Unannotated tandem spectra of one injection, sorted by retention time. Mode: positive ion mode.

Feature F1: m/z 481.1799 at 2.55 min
[137.059] 100 / [315.121] 78 / [297.111] 17 / [316.123] 16 / [285.113] 14 / [451.174] 12 / [265.084] 11 / [138.062] 7 / [309.113] 7 / [122.035] 7 / [194.071] 7 / [167.069] 6 / [205.062] 5 / [210.068] 4 / [251.067] 4 / [115.038] 4 / [271.094] 4 / [282.082] 4 / [165.071] 4 / [222.064] 4 / [181.044] 4 / [183.082] 4 / [239.070] 4 / [149.057] 4 / [161.057] 4 / [339.123] 4 / [463.171] 4 / [151.039] 3 / [266.083] 3 / [323.127] 3 / [295.095] 3 / [337.107] 3 / [195.073] 3 / [221.062] 3 / [327.121] 3 / [220.091] 3

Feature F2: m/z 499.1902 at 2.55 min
[271.094] 100 / [137.058] 63 / [272.098] 16 / [273.109] 11 / [315.123] 11 / [211.071] 10 / [261.104] 8 / [274.120] 7 / [138.060] 7 / [153.064] 7 / [182.066] 6 / [242.094] 6 / [122.036] 6 / [283.147] 6 / [213.094] 5 / [183.081] 5 / [310.120] 5 / [464.164] 5 / [166.985] 5 / [259.096] 5 / [297.112] 5 / [354.107] 5 / [139.036] 5 / [147.046] 5 / [170.072] 5 / [179.062] 5 / [197.055] 5 / [285.175] 5 / [375.113] 5 / [402.153] 5 / [149.068] 4 / [157.044] 4 / [169.063] 4 / [215.015] 4 / [239.136] 4 / [267.125] 4

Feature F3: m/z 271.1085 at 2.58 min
[271.111] 100 / [221.058] 11 / [141.070] 10 / [211.074] 10 / [228.124] 8 / [111.117] 7 / [217.126] 7 / [162.137] 6 / [269.134] 6 / [217.199] 6 / [105.035] 6 / [157.104] 6 / [248.087] 6 / [123.048] 5 / [128.058] 5 / [225.096] 5 / [233.108] 5 / [239.070] 5 / [102.111] 5 / [140.993] 5 / [181.058] 5 / [193.120] 5 / [210.077] 5 / [251.104] 5 / [256.116] 5 / [126.061] 5 / [155.078] 5 / [159.031] 5 / [171.075] 5 / [183.103] 5 / [192.053] 5 / [193.062] 5 / [231.055] 5 / [255.801] 5 / [127.054] 4 / [177.084] 4

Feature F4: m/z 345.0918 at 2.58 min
[163.075] 100 / [105.032] 54 / [181.050] 34 / [164.079] 22 / [325.086] 18 / [193.044] 10 / [245.134] 10 / [327.097] 9 / [183.066] 9 / [237.105] 9 / [141.050] 9 / [265.037] 9 / [303.054] 8 / [129.070] 8 / [123.046] 8 / [119.050] 7 / [123.006] 7 / [175.029] 7 / [106.040] 7 / [187.076] 7 / [247.025] 6 / [326.088] 6 / [107.081] 6 / [108.016] 6 / [148.050] 6 / [182.054] 6 / [213.113] 6 / [327.290] 6 / [138.982] 6 / [169.016] 6 / [311.091] 6 / [107.047] 6 / [110.034] 6 / [149.078] 6 / [151.075] 6 / [203.031] 6

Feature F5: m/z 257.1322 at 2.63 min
[257.134] 100 / [163.075] 17 / [195.104] 8 / [105.033] 8 / [205.087] 7 / [223.091] 7 / [255.122] 6 / [221.145] 5 / [237.105] 5 / [112.965] 5 / [203.144] 5 / [164.075] 5 / [240.127] 5 / [141.059] 4 / [157.101] 4 / [173.138] 4 / [117.065] 4 / [219.060] 4 / [115.053] 4 / [124.087] 4 / [223.193] 4 / [255.318] 4 / [119.080] 4 / [187.074] 4 / [217.143] 4 / [99.041] 4 / [111.079] 4 / [113.060] 4 / [121.063] 4 / [181.084] 4 / [207.130] 4 / [105.071] 3

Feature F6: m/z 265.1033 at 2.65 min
[249.110] 100 / [207.097] 21 / [115.052] 13 / [249.149] 11 / [204.074] 8 / [205.083] 7 / [187.074] 7 / [189.091] 7 / [173.060] 7 / [159.079] 6 / [221.117] 6 / [128.062] 5 / [157.059] 5 / [219.102] 5 / [155.058] 5 / [123.078] 5 / [144.055] 4 / [129.068] 4 / [116.057] 4 / [158.071] 4 / [141.069] 4 / [250.115] 4 / [231.097] 4 / [167.073] 3 / [104.063] 3 / [95.086] 3 / [142.072] 3 / [127.055] 3 / [128.117] 3 / [137.097] 3 / [152.059] 3 / [189.029] 3 / [124.005] 3 / [149.097] 3 / [188.075] 3 / [218.099] 3

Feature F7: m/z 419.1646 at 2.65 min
[249.111] 100 / [205.084] 40 / [217.081] 25 / [115.054] 17 / [173.060] 17 / [144.055] 16 / [131.084] 15 / [195.059] 15 / [233.073] 15 / [129.069] 14 / [167.068] 13 / [191.071] 13 / [250.117] 13 / [266.107] 12 / [417.150] 12 / [218.102] 12 / [235.082] 11 / [323.122] 11 / [114.934] 10 / [338.118] 10 / [373.148] 10 / [401.157] 10 / [145.069] 9 / [383.149] 9 / [385.242] 9 / [219.099] 9 / [267.115] 9 / [311.094] 9 / [107.045] 9 / [197.080] 9 / [259.086] 9 / [119.091] 8 / [152.042] 8 / [224.097] 8 / [275.084] 8 / [287.076] 8

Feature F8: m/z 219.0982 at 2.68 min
[219.100] 100 / [189.091] 87 / [201.090] 37 / [115.053] 19 / [175.074] 18 / [129.071] 17 / [159.079] 17 / [157.064] 16 / [141.070] 15 / [128.063] 13 / [202.089] 13 / [130.080] 12 / [165.088] 11 / [160.053] 11 / [174.068] 11 / [131.049] 10 / [190.094] 10 / [217.074] 10 / [170.073] 10 / [191.102] 10 / [160.081] 10 / [145.065] 9 / [192.064] 8 / [191.071] 8 / [165.036] 7 / [161.129] 7 / [137.096] 7 / [156.017] 7 / [183.084] 7 / [201.120] 7 / [116.056] 6 / [121.066] 6 / [197.019] 6 / [200.067] 6 / [111.035] 6 / [144.057] 6

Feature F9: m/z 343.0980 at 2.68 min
[163.075] 100 / [181.049] 58 / [105.033] 29 / [164.078] 18 / [106.037] 18 / [326.091] 16 / [138.031] 12 / [325.087] 10 / [182.051] 10 / [313.111] 8 / [341.202] 8 / [199.058] 7 / [228.082] 6 / [263.054] 6 / [283.078] 6 / [327.085] 6 / [141.090] 6 / [151.078] 6 / [211.081] 5 / [242.048] 5 / [113.062] 5 / [165.080] 5 / [185.078] 5 / [212.087] 5 / [320.112] 5 / [137.020] 5 / [161.053] 5 / [273.175] 5 / [281.011] 5 / [309.200] 5 / [310.205] 5 / [101.063] 5 / [109.104] 5 / [110.034] 5 / [116.077] 5 / [127.034] 5

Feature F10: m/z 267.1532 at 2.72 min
[267.155] 100 / [265.140] 27 / [265.099] 17 / [209.117] 16 / [249.109] 9 / [254.010] 7 / [131.047] 7 / [181.128] 7 / [206.090] 7 / [234.075] 7 / [231.131] 7 / [104.061] 6 / [117.047] 6 / [129.050] 6 / [129.068] 6 / [161.095] 6 / [168.144] 6 / [187.112] 6 / [237.090] 6 / [249.137] 6 / [265.248] 6 / [105.031] 6 / [127.052] 6 / [128.060] 6 / [193.043] 6 / [226.093] 6 / [129.030] 6 / [173.146] 6 / [191.073] 6 / [232.090] 6 / [232.132] 6 / [247.131] 6 / [101.065] 5 / [107.086] 5 / [167.063] 5 / [168.962] 5

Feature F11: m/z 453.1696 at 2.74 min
[181.048] 100 / [207.065] 24 / [227.089] 21 / [343.101] 19 / [225.077] 18 / [147.043] 14 / [153.052] 13 / [123.043] 12 / [176.048] 12 / [195.106] 11 / [326.092] 10 / [119.045] 9 / [140.045] 9 / [344.103] 8 / [179.066] 8 / [182.049] 8 / [192.044] 8 / [325.094] 8 / [154.057] 8 / [175.038] 8 / [453.167] 8 / [199.057] 7 / [231.117] 7 / [208.070] 7 / [451.221] 6 / [130.091] 6 / [209.076] 6 / [149.097] 5 / [155.068] 5 / [328.082] 5 / [138.030] 5 / [170.018] 5 / [171.068] 5 / [358.664] 5 / [139.851] 5 / [252.154] 5

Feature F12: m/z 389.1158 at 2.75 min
[389.120] 100 / [192.038] 28 / [219.097] 17 / [327.043] 13 / [387.142] 11 / [211.098] 11 / [205.044] 8 / [273.112] 8 / [136.934] 8 / [220.101] 8 / [291.160] 8 / [299.032] 8 / [105.067] 7 / [149.027] 7 / [169.089] 7 / [173.091] 7 / [198.078] 7 / [225.105] 7 / [332.186] 7 / [357.125] 7 / [178.014] 7 / [222.155] 7 / [255.091] 7 / [256.259] 7 / [281.061] 7 / [294.033] 7 / [369.123] 7 / [125.095] 7 / [149.060] 7 / [181.086] 7 / [229.080] 7 / [259.039] 7 / [322.057] 7 / [367.090] 7 / [115.062] 6 / [162.072] 6

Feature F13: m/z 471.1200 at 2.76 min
[247.056] 100 / [191.081] 33 / [451.167] 26 / [207.063] 18 / [181.051] 18 / [245.080] 16 / [469.273] 13 / [415.151] 13 / [175.034] 13 / [265.063] 12 / [469.229] 12 / [151.041] 9 / [165.052] 9 / [240.051] 9 / [357.152] 9 / [384.097] 9 / [211.124] 9 / [346.062] 9 / [367.106] 9 / [391.186] 9 / [172.073] 9 / [383.194] 9 / [407.197] 9 / [128.076] 8 / [151.066] 8 / [269.132] 8 / [320.048] 8 / [334.106] 8 / [152.079] 8 / [296.083] 8 / [432.195] 8 / [433.163] 8 / [452.182] 8 / [119.048] 8 / [141.048] 8 / [147.042] 8

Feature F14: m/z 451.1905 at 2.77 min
[347.147] 100 / [421.183] 47 / [348.152] 40 / [167.067] 35 / [229.105] 32 / [207.064] 31 / [155.070] 24 / [329.139] 19 / [181.046] 13 / [147.042] 13 / [433.173] 13 / [152.042] 13 / [207.096] 11 / [283.094] 11 / [153.054] 10 / [265.104] 10 / [123.045] 10 / [173.079] 10 / [175.072] 10 / [185.078] 10 / [297.114] 10 / [330.138] 10 / [181.085] 9 / [225.072] 9 / [301.102] 8 / [346.134] 8 / [349.148] 8 / [341.132] 8 / [422.189] 8 / [206.128] 8 / [345.126] 8 / [161.058] 7 / [353.195] 7 / [265.139] 7 / [268.089] 7 / [149.059] 7

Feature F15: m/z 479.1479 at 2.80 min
[181.049] 100 / [343.102] 18 / [279.136] 13 / [231.062] 12 / [325.089] 12 / [199.059] 11 / [153.055] 9 / [297.147] 8 / [108.020] 6 / [182.049] 6 / [140.047] 5 / [298.143] 5 / [207.063] 4 / [165.050] 4 / [271.078] 4 / [110.033] 4 / [283.079] 4 / [133.026] 4 / [137.061] 3 / [251.116] 3 / [476.124] 3 / [245.080] 3 / [125.024] 3 / [211.061] 3 / [344.059] 3 / [123.004] 2 / [171.075] 2 / [221.060] 2 / [118.076] 2 / [137.018] 2 / [177.052] 2 / [249.051] 2 / [281.078] 2 / [95.045] 2 / [155.070] 2 / [184.078] 2

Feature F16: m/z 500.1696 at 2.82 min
[181.048] 100 / [343.102] 28 / [182.052] 19 / [153.053] 12 / [199.061] 11 / [325.093] 10 / [344.105] 9 / [261.109] 7 / [209.152] 6 / [167.072] 6 / [345.104] 5 / [411.101] 5 / [125.060] 5 / [138.033] 5 / [179.005] 5 / [396.140] 4 / [265.109] 4 / [133.102] 4 / [370.102] 4 / [171.062] 4 / [240.038] 4 / [369.112] 4 / [135.042] 4 / [263.134] 4 / [304.093] 4 / [376.682] 4 / [416.144] 4 / [432.092] 4 / [283.141] 3 / [414.086] 3 / [455.132] 3 / [168.071] 3 / [227.125] 3 / [295.081] 3 / [299.059] 3 / [337.123] 3

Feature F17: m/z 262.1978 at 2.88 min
[227.163] 100 / [209.153] 72 / [127.111] 69 / [228.168] 30 / [191.144] 23 / [109.100] 16 / [210.155] 15 / [169.121] 13 / [133.098] 12 / [235.061] 12 / [247.081] 12 / [182.104] 11 / [217.046] 10 / [123.114] 10 / [173.133] 10 / [123.079] 9 / [167.141] 9 / [149.129] 8 / [246.133] 7 / [164.067] 7 / [125.094] 7 / [192.144] 7 / [95.047] 6 / [235.144] 6 / [228.133] 6 / [93.071] 6 / [154.071] 6 / [171.103] 6 / [197.117] 6 / [241.102] 6 / [253.114] 6 / [101.023] 6 / [119.086] 6 / [151.112] 6 / [153.093] 6 / [205.115] 6

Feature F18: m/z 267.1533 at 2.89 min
[267.156] 100 / [249.111] 18 / [265.142] 12 / [249.144] 10 / [207.094] 8 / [250.112] 6 / [132.096] 6 / [126.131] 6 / [221.116] 5 / [243.075] 5 / [121.098] 5 / [193.078] 5 / [249.069] 5 / [161.094] 5 / [184.098] 5 / [186.093] 5 / [189.091] 5 / [213.107] 5 / [237.101] 5 / [122.063] 5 / [173.172] 5 / [186.004] 5 / [189.050] 5 / [211.057] 5 / [99.043] 5 / [147.031] 5 / [187.112] 5 / [222.119] 5 / [120.087] 4 / [151.070] 4 / [238.104] 4 / [203.022] 4 / [207.027] 4 / [105.033] 4 / [167.104] 4 / [194.987] 4

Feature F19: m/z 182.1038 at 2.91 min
[163.132] 100 / [182.105] 27 / [107.069] 13 / [164.136] 9 / [154.072] 1 / [126.044] 1 / [163.025] 1 / [145.120] 1

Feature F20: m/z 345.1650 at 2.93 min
[185.114] 100 / [163.074] 33 / [105.033] 18 / [186.116] 6 / [164.077] 6 / [181.050] 5 / [182.054] 3 / [221.041] 3 / [137.058] 3 / [121.063] 3 / [147.040] 3 / [281.091] 2 / [123.050] 2 / [185.153] 2 / [222.046] 2 / [309.186] 2 / [109.062] 2 / [133.063] 2 / [171.041] 2 / [173.091] 2 / [284.840] 2 / [291.197] 2 / [343.092] 2 / [107.082] 2 / [120.021] 2 / [175.074] 2 / [182.104] 2 / [197.120] 2 / [271.086] 2 / [301.105] 2 / [122.034] 2 / [125.054] 2 / [129.054] 2 / [159.081] 2 / [164.135] 2 / [165.077] 2

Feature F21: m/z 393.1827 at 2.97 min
[393.187] 100 / [233.073] 13 / [185.112] 12 / [147.041] 10 / [294.074] 10 / [277.188] 10 / [377.277] 9 / [214.087] 9 / [163.134] 9 / [165.134] 9 / [177.116] 9 / [156.052] 8 / [227.091] 8 / [286.144] 8 / [160.980] 8 / [209.185] 8 / [274.109] 8 / [391.237] 8 / [135.079] 8 / [196.069] 8 / [374.056] 8 / [149.059] 7 / [166.070] 7 / [169.048] 7 / [193.978] 7 / [213.148] 7 / [223.075] 7 / [227.001] 7 / [181.056] 7 / [209.038] 7 / [209.079] 7 / [301.102] 7 / [304.079] 7 / [309.111] 7 / [349.138] 7 / [373.134] 7

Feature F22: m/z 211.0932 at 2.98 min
[209.079] 100 / [177.053] 79 / [191.070] 59 / [145.027] 40 / [149.057] 39 / [178.060] 34 / [134.033] 30 / [153.055] 28 / [105.033] 28 / [121.062] 17 / [179.060] 15 / [153.089] 15 / [211.096] 14 / [182.102] 14 / [120.049] 14 / [99.042] 13 / [192.069] 11 / [106.037] 11 / [131.050] 11 / [149.097] 10 / [166.065] 9 / [110.970] 9 / [125.985] 9 / [131.083] 9 / [133.100] 9 / [165.058] 9 / [91.055] 9 / [107.049] 9 / [167.135] 9 / [174.055] 9 / [109.065] 8 / [119.048] 8 / [135.116] 8 / [163.075] 8 / [202.052] 8 / [132.087] 8

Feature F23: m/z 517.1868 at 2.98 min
[211.095] 100 / [137.059] 33 / [225.089] 20 / [212.100] 15 / [433.161] 14 / [185.080] 14 / [153.055] 12 / [163.059] 12 / [273.112] 11 / [421.158] 10 / [270.097] 10 / [247.086] 9 / [357.104] 9 / [451.175] 9 / [168.065] 9 / [289.087] 9 / [227.094] 9 / [245.113] 8 / [315.126] 8 / [428.173] 8 / [117.071] 8 / [183.073] 8 / [210.065] 8 / [275.090] 8 / [445.165] 8 / [145.047] 7 / [167.032] 7 / [167.078] 7 / [254.089] 7 / [286.116] 7 / [331.110] 7 / [339.194] 7 / [185.026] 7 / [259.032] 7 / [293.096] 7 / [427.035] 7

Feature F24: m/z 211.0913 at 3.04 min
[211.093] 100 / [149.060] 24 / [105.034] 14 / [175.142] 14 / [133.101] 13 / [147.060] 11 / [181.082] 10 / [209.119] 10 / [168.074] 9 / [209.077] 9 / [93.069] 9 / [97.064] 9 / [150.060] 9 / [103.049] 8 / [121.069] 8 / [169.050] 8 / [143.062] 8 / [134.060] 7 / [167.065] 7 / [91.053] 7 / [115.056] 7 / [132.060] 7 / [153.089] 5

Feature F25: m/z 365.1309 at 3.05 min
[365.134] 100 / [143.085] 3 / [139.080] 3 / [171.101] 3 / [125.019] 3 / [234.086] 3 / [263.128] 3 / [128.065] 3 / [217.190] 3 / [166.096] 3 / [175.103] 3 / [105.036] 2 / [136.051] 2 / [149.088] 2 / [211.130] 2 / [332.197] 2 / [161.099] 2 / [210.057] 2 / [257.083] 2 / [269.165] 2 / [271.164] 2 / [330.109] 2 / [122.036] 2 / [132.083] 2 / [243.092] 2 / [271.084] 2 / [293.148] 2 / [296.681] 2 / [362.128] 2 / [363.168] 2 / [145.102] 2 / [149.017] 2 / [179.069] 2 / [245.076] 2 / [303.189] 2 / [123.084] 2

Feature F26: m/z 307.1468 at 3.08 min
[307.150] 100 / [305.133] 22 / [283.145] 8 / [94.067] 7 / [238.068] 7 / [270.078] 6 / [213.120] 6 / [151.090] 6 / [205.084] 6 / [290.075] 6 / [147.080] 5 / [165.123] 5 / [190.074] 5 / [227.148] 5 / [249.145] 5 / [140.984] 5 / [177.156] 5 / [206.079] 5 / [261.184] 5 / [292.063] 5 / [292.348] 5 / [153.094] 5 / [173.026] 5 / [183.106] 5 / [131.107] 5 / [142.074] 5 / [253.140] 5 / [289.104] 5 / [109.100] 4 / [234.153] 4 / [289.142] 3

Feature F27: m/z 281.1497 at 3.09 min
[107.047] 100 / [133.064] 68 / [147.079] 45 / [187.108] 33 / [268.097] 29 / [281.152] 22 / [158.999] 19 / [149.097] 17 / [181.123] 17 / [183.099] 17 / [149.021] 15 / [145.065] 14 / [188.117] 14 / [173.073] 12 / [279.120] 12 / [121.065] 12 / [139.081] 11 / [245.148] 11 / [264.155] 11 / [259.112] 11 / [97.065] 10 / [150.025] 10 / [108.054] 10 / [123.080] 10 / [142.086] 10 / [178.086] 10 / [103.056] 9 / [119.089] 9 / [179.103] 9 / [187.041] 9 / [223.090] 9 / [279.147] 9 / [136.061] 9 / [155.038] 9 / [161.094] 9 / [163.071] 9

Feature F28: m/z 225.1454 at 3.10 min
[207.136] 100 / [225.149] 20 / [137.095] 18 / [208.141] 15 / [149.094] 10 / [171.111] 8 / [135.076] 8 / [147.116] 8 / [168.113] 8 / [209.151] 7 / [99.043] 7 / [131.085] 6 / [161.088] 6 / [178.088] 6 / [165.149] 6 / [193.093] 6 / [99.078] 6 / [183.066] 6 / [105.032] 6 / [163.065] 6 / [165.126] 5 / [223.094] 5 / [95.086] 5 / [118.045] 5 / [123.077] 5 / [124.966] 5 / [159.945] 5 / [210.123] 5 / [146.126] 5 / [207.032] 5 / [221.090] 5 / [127.077] 5 / [147.075] 5 / [163.129] 5 / [192.105] 5 / [220.989] 5

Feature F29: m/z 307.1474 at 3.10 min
[307.149] 100 / [305.138] 21 / [95.047] 9 / [223.087] 8 / [127.007] 7 / [170.093] 7 / [289.189] 7 / [292.120] 7 / [117.054] 6 / [217.961] 6 / [227.084] 6 / [227.130] 6 / [209.110] 6 / [223.164] 6 / [232.108] 6 / [247.097] 6 / [267.110] 6 / [292.158] 6 / [200.098] 6 / [211.072] 6 / [215.135] 6 / [267.116] 6 / [273.074] 6 / [279.116] 6 / [98.975] 6 / [149.046] 6 / [199.140] 6 / [209.038] 6 / [220.074] 6 / [273.207] 6 / [174.969] 5 / [200.062] 5 / [223.128] 5 / [245.044] 5 / [247.075] 5 / [273.145] 5

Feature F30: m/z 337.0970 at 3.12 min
[335.185] 100 / [202.100] 62 / [263.073] 39 / [111.044] 38 / [202.057] 38 / [218.120] 38 / [173.083] 36 / [238.055] 36 / [241.151] 36 / [201.050] 35 / [150.985] 33 / [295.197] 33 / [299.062] 33 / [301.150] 33 / [115.039] 32 / [173.130] 32 / [237.050] 32 / [266.071] 32 / [303.123] 32 / [317.173] 32 / [205.090] 30 / [239.136] 30 / [257.234] 30 / [268.092] 30 / [302.182] 30 / [195.104] 29 / [237.108] 29 / [271.167] 29 / [283.148] 29 / [319.159] 29 / [335.144] 26

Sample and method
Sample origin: Homo sapiens
Instrument: maXis
Study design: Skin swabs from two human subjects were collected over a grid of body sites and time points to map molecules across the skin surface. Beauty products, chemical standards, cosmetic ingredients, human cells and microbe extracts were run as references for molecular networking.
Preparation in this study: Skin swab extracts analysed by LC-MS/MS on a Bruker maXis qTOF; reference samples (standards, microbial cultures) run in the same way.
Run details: material: skin swab
Title: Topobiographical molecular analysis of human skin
